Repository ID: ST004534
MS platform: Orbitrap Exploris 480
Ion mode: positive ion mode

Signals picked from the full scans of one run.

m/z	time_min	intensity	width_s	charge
685.078	1.23	2.4e5	9	-
678.477	1.24	8.2e5	9	-
691.547	1.24	7.4e5	9	-
658.509	1.24	4.9e5	9	-
664.530	1.24	4.3e5	9	-
684.548	1.24	4.3e5	9	-
695.390	1.24	3.5e5	9	-
692.514	1.24	3.5e5	9	-
651.553	1.24	3.3e5	9	-
690.603	1.24	2.6e5	8	-
669.620	1.24	2.4e5	9	-
663.514	1.26	9.8e5	9	-
676.971	1.26	4.7e5	9	-
674.462	1.26	2.9e5	9	-
665.425	1.27	8.5e5	9	-
675.597	1.27	7.3e5	9	-
653.282	1.27	6.8e5	9	-
663.628	1.27	6.1e5	9	1
694.566	1.27	5.7e5	9	-
663.335	1.27	5.3e5	9	-
669.440	1.27	4.9e5	9	-
686.998	1.27	4.8e5	7	-
686.202	1.27	4.5e5	9	-
653.413	1.27	2.5e5	9	-
688.620	1.27	2.4e5	9	-
676.554	1.27	2.1e5	7	-
671.573	1.28	7.4e6	9	-
656.529	1.28	5.9e5	9	-
672.526	1.28	4.3e5	9	-
672.625	1.28	3.9e5	9	-
665.531	1.29	1.1e6	9	1
659.520	1.29	5.0e5	9	-
698.953	1.29	4.4e5	9	-
661.612	1.29	3.6e5	9	-
682.597	1.29	2.9e5	9	-
684.612	1.29	2.7e5	9	-
674.504	1.29	2.6e5	9	-
657.366	1.29	2.4e5	9	-
692.615	1.29	2.0e5	6	-
673.580	1.30	1.2e6	9	1
663.527	1.30	9.2e5	9	-
691.511	1.30	7.3e5	9	-
677.495	1.30	4.6e5	9	-
656.582	1.30	4.4e5	9	1
696.436	1.30	4.3e5	9	1
669.557	1.30	4.1e5	9	-
673.340	1.30	3.5e5	9	-
675.515	1.30	3.1e5	6	-
679.480	1.30	3.0e5	9	-
682.486	1.30	2.9e5	9	-
691.658	1.30	2.9e5	9	1
655.302	1.30	2.7e5	9	-
659.287	1.30	2.2e5	7	-
687.441	1.31	6.8e6	9	-
696.501	1.31	1.9e6	9	1
661.537	1.31	1.2e6	9	-
688.520	1.31	6.5e5	9	1
651.407	1.31	3.9e5	9	-
657.418	1.31	3.9e5	9	-
676.601	1.31	3.7e5	9	-
695.945	1.31	3.1e5	8	-
661.573	1.31	2.6e5	9	-
669.335	1.31	2.5e5	9	-
670.599	1.31	2.3e5	6	-
679.426	1.33	2.1e6	9	1
693.562	1.33	1.5e6	9	-
650.468	1.33	1.3e6	9	-
683.542	1.33	1.0e6	9	-
689.567	1.33	9.3e5	9	-
680.632	1.33	6.5e5	6	-
667.465	1.33	4.5e5	9	-
677.643	1.33	3.7e5	9	-
699.408	1.33	3.6e5	9	-
675.551	1.33	3.6e5	9	-
695.573	1.33	3.2e5	9	-
666.425	1.33	2.9e5	9	-
670.444	1.33	2.8e5	6	-
654.285	1.33	2.3e5	9	-
650.614	1.33	2.1e5	6	-
663.453	1.34	1.8e8	9	1
685.434	1.34	5.9e7	9	-
672.576	1.34	4.0e6	9	-
687.569	1.34	2.4e6	9	-
680.479	1.34	2.0e6	9	-
666.618	1.34	7.2e5	9	-
668.617	1.34	5.7e5	9	-
693.453	1.34	5.6e5	9	1
655.381	1.34	5.1e5	9	-
683.432	1.34	3.7e5	9	-
689.451	1.34	2.4e5	9	-
664.340	1.34	2.3e5	9	-
670.410	1.34	2.2e5	9	-
659.594	1.34	2.0e5	9	-
684.202	1.35	7.2e5	9	-
675.263	1.35	3.6e5	9	-
719.542	1.39	1.1e6	9	1
705.585	1.39	5.1e5	9	-
709.682	1.39	2.4e5	9	-
716.550	1.40	4.3e5	9	-
704.619	1.40	2.4e5	9	-
716.588	1.40	2.3e5	9	-
736.483	1.41	1.5e6	9	-
735.572	1.41	8.4e5	9	-
725.397	1.41	4.7e5	9	-
729.597	1.41	3.8e5	9	1
717.638	1.41	2.4e5	9	-
701.047	1.41	2.3e5	9	-
722.509	1.42	1.2e6	9	-
721.594	1.42	1.1e6	9	1
717.597	1.42	7.6e5	9	-
743.615	1.42	7.4e5	9	-
747.572	1.42	5.8e5	9	-
732.611	1.42	4.0e5	9	1
741.600	1.42	3.3e5	9	1
738.660	1.42	3.0e5	9	-
710.629	1.42	2.8e5	9	-
727.459	1.42	2.8e5	9	1
708.614	1.42	2.0e5	9	1
701.409	1.43	6.3e6	9	1
705.526	1.43	9.2e5	9	-
743.433	1.43	3.5e5	9	-
728.591	1.43	3.2e5	9	-
706.491	1.43	3.1e5	9	-
746.562	1.43	2.9e5	9	-
741.675	1.43	2.7e5	9	-
712.644	1.43	2.5e5	9	1
715.584	1.45	6.1e5	9	-
730.353	1.45	2.3e5	9	-
738.489	1.45	2.2e5	9	-
738.547	1.45	2.0e5	9	-
738.998	1.46	4.1e5	9	1
735.492	1.46	2.0e5	9	-
707.062	1.47	9.4e5	9	-
706.532	1.47	5.5e5	9	-
745.590	1.47	5.4e5	9	-
710.517	1.47	4.1e5	9	-
723.499	1.47	3.9e5	4	-
734.095	1.47	3.6e5	9	-
721.016	1.47	3.4e5	9	2
741.524	1.47	2.8e5	9	-
716.015	1.47	2.8e5	9	-
702.323	1.47	2.7e5	9	-
747.492	1.47	2.6e5	9	-
709.556	1.47	2.4e5	9	1
702.969	1.47	2.3e5	9	-
736.541	1.48	1.2e6	9	1
732.547	1.48	8.7e5	9	-
725.510	1.48	6.7e5	9	1
745.017	1.48	5.8e5	9	1
707.498	1.48	2.7e5	9	-
740.557	1.48	2.5e5	9	1
746.285	1.49	2.7e7	9	1
748.542	1.49	9.0e6	9	-
725.556	1.49	3.3e6	9	-
708.511	1.49	3.1e6	9	-
731.608	1.49	1.1e6	9	-
740.608	1.49	8.5e5	9	-
720.935	1.49	6.3e5	9	-
717.928	1.49	5.9e5	9	1
727.126	1.49	5.0e5	9	1
718.633	1.49	4.9e5	9	-
730.048	1.49	4.3e5	9	1
709.452	1.49	4.3e5	9	-
724.955	1.49	3.8e5	9	1
723.031	1.49	3.2e5	9	-
714.583	1.49	2.9e5	9	-
720.021	1.49	2.4e5	9	-
703.575	1.50	3.8e6	9	1
711.574	1.50	3.4e6	9	-
734.567	1.50	1.8e6	9	-
744.585	1.50	1.0e6	9	-
742.572	1.50	8.5e5	9	1
749.109	1.50	8.2e5	9	-
719.578	1.50	6.9e5	9	-
718.569	1.50	3.8e5	9	-
716.654	1.50	2.8e5	9	-
707.364	1.50	2.6e5	9	-
708.065	1.50	2.6e5	9	-
732.652	1.50	2.3e5	9	-
735.108	1.50	2.0e5	9	-
733.901	1.50	2.0e5	9	-
727.563	1.52	4.8e5	9	-
742.003	1.52	3.1e5	9	-
705.486	1.52	2.6e5	9	-
771.091	1.55	2.5e6	9	-
790.626	1.55	6.6e5	9	-
761.063	1.55	4.8e5	9	-
794.568	1.55	4.5e5	9	-
775.606	1.55	4.3e5	9	-
784.582	1.56	6.7e6	9	1
773.007	1.56	1.7e6	9	-
766.690	1.56	1.4e6	9	-
778.542	1.56	5.8e5	9	-
753.428	1.56	5.7e5	9	-
797.534	1.56	4.3e5	9	-
764.317	1.56	2.8e5	6	-
774.316	1.58	2.8e8	9	-
786.599	1.58	2.2e7	9	1
751.026	1.58	2.3e6	9	-
794.721	1.58	2.1e6	9	1
766.999	1.58	1.1e6	9	-
765.438	1.58	1.1e6	9	-
782.963	1.58	6.2e5	9	-
767.483	1.58	5.0e5	9	-
769.545	1.58	4.9e5	9	-
758.220	1.58	3.6e5	8	-
769.591	1.58	3.4e5	9	-
762.557	1.59	1.7e7	9	1
758.568	1.59	1.1e7	9	1
780.551	1.59	7.4e6	9	-
791.343	1.59	4.9e6	9	-
782.565	1.59	3.3e6	9	1
760.980	1.59	7.9e5	9	-
791.156	1.59	7.3e5	9	-
794.076	1.59	6.3e5	9	-
781.621	1.59	6.2e5	9	3
754.591	1.59	5.7e5	9	-
796.649	1.59	4.5e5	9	-
785.039	1.59	2.6e5	4	-
764.571	1.60	1.1e7	9	1
778.588	1.60	5.4e6	9	1
756.550	1.60	2.1e6	9	1
760.301	1.60	1.3e6	9	-
788.981	1.60	7.0e5	9	-
770.636	1.60	5.2e5	9	-
767.533	1.60	4.8e5	9	-
789.616	1.61	1.9e6	9	-
796.736	1.61	1.9e6	9	1
768.706	1.61	1.5e6	9	-
784.963	1.61	1.1e6	9	-
772.301	1.61	1.1e6	9	-
780.039	1.61	6.0e5	9	-
753.473	1.61	4.9e5	9	-
761.891	1.61	4.8e5	9	-
779.076	1.61	3.7e5	9	-
773.661	1.62	3.5e6	9	-
780.706	1.62	1.6e6	9	-
796.523	1.62	9.5e5	9	-
751.517	1.62	8.7e5	9	-
787.064	1.62	7.5e5	9	-
764.979	1.62	6.4e5	9	-
767.577	1.62	6.0e5	9	-
770.273	1.62	4.4e5	9	-
787.674	1.64	4.2e6	9	1
798.664	1.64	1.3e6	9	-
795.646	1.64	8.7e5	9	-
778.955	1.64	5.1e5	9	-
767.440	1.64	5.0e5	9	-
787.461	1.64	4.5e5	8	-
788.422	1.64	4.5e5	9	-
797.928	1.64	4.0e5	8	-
777.326	1.65	3.6e6	9	-
799.677	1.65	3.3e6	9	-
781.555	1.65	3.3e6	9	-
786.663	1.65	1.8e6	9	-
783.645	1.65	1.6e6	9	1
792.706	1.65	1.3e6	9	1
758.466	1.65	1.2e6	9	-
783.047	1.65	6.2e5	9	-
778.689	1.65	6.2e5	9	-
768.587	1.65	6.2e5	9	-
753.674	1.65	4.7e5	9	-
765.081	1.65	4.1e5	9	-
765.673	1.65	3.2e5	4	-
775.319	1.66	9.7e7	9	-
771.646	1.66	3.1e6	9	1
759.643	1.66	2.3e6	9	1
766.577	1.66	1.9e6	9	-
757.630	1.66	1.5e6	9	-
766.531	1.66	1.2e6	9	-
753.588	1.66	9.8e5	9	-
767.693	1.66	9.0e5	9	-
754.692	1.66	8.2e5	9	-
781.458	1.66	7.0e5	9	-
758.382	1.66	6.0e5	6	-
771.573	1.66	6.0e5	6	-
784.240	1.66	4.3e5	9	-
775.946	1.66	3.7e5	9	-
755.613	1.66	3.7e5	4	-
773.490	1.67	3.7e6	9	1
774.239	1.67	1.2e6	9	-
776.536	1.67	1.1e6	9	-
774.437	1.67	7.5e5	9	-
765.481	1.67	4.7e5	7	-
759.222	1.67	3.8e5	6	-
752.942	1.67	2.4e5	6	-
798.304	1.68	2.5e6	9	-
769.270	1.68	2.2e6	9	-
792.346	1.68	1.8e6	9	-
781.709	1.68	9.7e5	9	-
798.517	1.68	4.4e5	6	-
813.691	1.72	8.2e6	9	-
815.706	1.72	6.1e6	9	-
822.753	1.72	4.6e6	9	-
836.768	1.72	3.1e6	9	-
812.680	1.72	2.1e6	9	-
845.492	1.72	1.4e6	9	-
814.634	1.72	5.8e5	9	-
827.569	1.72	3.4e5	9	-
821.527	1.72	3.0e5	9	-
830.476	1.72	2.0e5	9	-
806.722	1.73	1.8e6	9	1
811.753	1.73	1.6e6	9	1
815.652	1.73	1.3e6	9	-
835.120	1.73	1.2e6	9	-
842.672	1.73	5.5e5	9	-
801.637	1.73	4.8e5	9	-
848.681	1.73	3.7e5	9	-
810.966	1.73	3.5e5	9	-
835.598	1.73	3.3e5	9	-
821.993	1.73	2.1e5	9	-
824.555	1.74	2.9e6	9	-
821.740	1.74	1.7e6	9	-
832.634	1.74	8.4e5	9	-
845.985	1.74	3.5e5	9	-
801.059	1.74	3.3e5	9	-
810.050	1.74	3.3e5	9	-
817.574	1.74	2.4e5	9	-
807.026	1.74	2.2e5	9	-
810.276	1.74	2.0e5	9	-
806.568	1.75	2.9e6	9	1
835.667	1.75	2.1e6	9	-
813.138	1.75	1.2e6	9	-
802.556	1.75	1.0e6	9	1
823.511	1.75	8.4e5	9	-
831.028	1.75	7.8e5	9	1
824.002	1.75	6.6e5	9	1
819.336	1.75	5.7e5	9	1
800.936	1.75	4.1e5	9	-
807.639	1.75	3.8e5	9	-
830.565	1.75	3.6e5	9	-
829.009	1.75	2.3e5	9	-
808.582	1.77	2.3e7	9	1
846.753	1.77	3.0e6	9	1
847.368	1.77	2.9e6	9	1
834.349	1.77	1.4e6	9	1
802.021	1.77	8.5e5	9	1
800.555	1.77	6.9e5	9	-
832.581	1.77	6.9e5	9	1
805.029	1.77	5.6e5	9	-
834.598	1.77	5.4e5	9	-
836.611	1.77	5.3e5	9	-
806.946	1.77	5.0e5	9	-
800.613	1.77	2.9e5	9	-
812.887	1.77	2.9e5	9	-
839.977	1.77	2.4e5	9	-
812.612	1.78	1.0e6	9	-
810.703	1.78	4.7e5	9	-
828.663	1.78	2.9e5	9	-
808.367	1.78	2.8e5	9	1
834.651	1.78	2.8e5	9	-
840.513	1.78	2.2e5	9	-
841.321	1.78	2.1e5	9	-
818.721	1.79	1.5e6	9	-
836.669	1.79	1.2e6	9	-
803.938	1.79	7.2e5	9	-
846.496	1.79	6.9e5	9	1
816.058	1.79	5.4e5	9	1
827.011	1.79	5.2e5	9	-
803.349	1.79	4.0e5	9	-
816.518	1.79	2.4e5	9	2
820.661	1.79	2.3e5	9	3
828.927	1.79	2.0e5	9	-
834.417	1.80	1.7e6	9	-
849.771	1.80	1.2e6	9	-
824.512	1.80	5.1e5	9	-
838.511	1.80	4.2e5	9	-
814.142	1.80	3.4e5	9	-
822.538	1.80	3.4e5	9	-
806.647	1.80	2.8e5	9	-
840.657	1.80	2.7e5	9	-
825.919	1.80	2.3e5	9	-
824.330	1.80	2.2e5	9	-
807.510	1.81	2.6e6	9	1
810.656	1.81	1.0e6	9	-
831.680	1.81	8.3e5	9	1
803.648	1.81	5.8e5	9	-
836.124	1.81	3.7e5	9	-
814.443	1.81	3.6e5	9	1
820.010	1.81	2.8e5	6	2
815.513	1.81	2.8e5	9	-
846.993	1.81	2.7e5	9	-
819.604	1.81	2.5e5	6	-
822.918	1.81	2.0e5	9	-
801.692	1.83	6.3e6	9	-
806.362	1.83	5.9e6	9	-
828.712	1.83	5.8e6	9	-
841.723	1.83	5.3e6	9	-
830.727	1.83	3.4e6	9	1
843.738	1.83	2.5e6	9	-
837.691	1.83	2.2e6	9	-
843.683	1.83	1.2e6	9	-
847.285	1.83	1.1e6	9	-
817.714	1.83	9.6e5	9	-
802.348	1.83	8.1e5	9	-
823.482	1.83	7.9e5	9	1
847.678	1.83	7.2e5	9	-
805.708	1.83	3.6e5	9	-
842.476	1.83	2.6e5	9	-
832.412	1.84	7.8e6	9	1
